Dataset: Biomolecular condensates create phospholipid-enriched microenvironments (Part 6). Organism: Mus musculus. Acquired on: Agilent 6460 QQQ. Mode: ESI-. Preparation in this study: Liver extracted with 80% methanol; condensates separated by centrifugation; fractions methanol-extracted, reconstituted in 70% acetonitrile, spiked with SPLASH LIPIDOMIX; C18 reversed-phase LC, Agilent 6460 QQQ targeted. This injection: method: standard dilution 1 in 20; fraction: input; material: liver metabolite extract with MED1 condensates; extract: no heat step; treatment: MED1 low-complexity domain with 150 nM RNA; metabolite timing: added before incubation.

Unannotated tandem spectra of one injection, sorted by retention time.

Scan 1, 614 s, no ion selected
# m/e,Int.
255.200,1000

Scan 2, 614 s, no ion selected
# m/e,Int.
255.200,1000

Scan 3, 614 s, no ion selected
# m/e,Int.
255.200,1000

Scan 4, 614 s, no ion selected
# m/e,Int.
288.290,1000

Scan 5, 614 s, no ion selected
# m/e,Int.
241.200,1000

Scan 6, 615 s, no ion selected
# m/e,Int.
241.000,1000

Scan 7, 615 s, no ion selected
# m/e,Int.
255.200,1000

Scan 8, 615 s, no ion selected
# m/e,Int.
255.200,1000

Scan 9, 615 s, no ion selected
# m/e,Int.
255.200,1000

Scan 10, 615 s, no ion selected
# m/e,Int.
255.200,1000

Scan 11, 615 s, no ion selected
# m/e,Int.
288.290,1000

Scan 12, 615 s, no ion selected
# m/e,Int.
241.200,1000

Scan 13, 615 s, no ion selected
# m/e,Int.
241.000,1000

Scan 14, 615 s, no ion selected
# m/e,Int.
255.200,1000

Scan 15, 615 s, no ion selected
# m/e,Int.
255.200,1000

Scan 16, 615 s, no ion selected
# m/e,Int.
255.200,1000

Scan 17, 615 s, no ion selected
# m/e,Int.
255.200,1000

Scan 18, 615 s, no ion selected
# m/e,Int.
288.290,1000

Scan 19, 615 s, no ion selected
# m/e,Int.
241.200,1000

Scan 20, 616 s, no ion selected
# m/e,Int.
241.000,1000

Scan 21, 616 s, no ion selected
# m/e,Int.
255.200,1000

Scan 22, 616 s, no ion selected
# m/e,Int.
255.200,1000

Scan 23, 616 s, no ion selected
# m/e,Int.
255.200,1000

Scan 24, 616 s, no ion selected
# m/e,Int.
255.200,1000

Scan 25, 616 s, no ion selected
# m/e,Int.
288.290,1000

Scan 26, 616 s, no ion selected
# m/e,Int.
241.200,1000

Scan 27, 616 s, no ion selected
# m/e,Int.
241.000,1000

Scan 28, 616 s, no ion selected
# m/e,Int.
255.200,1000

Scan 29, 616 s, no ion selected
# m/e,Int.
255.200,1000

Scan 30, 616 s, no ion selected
# m/e,Int.
255.200,1000
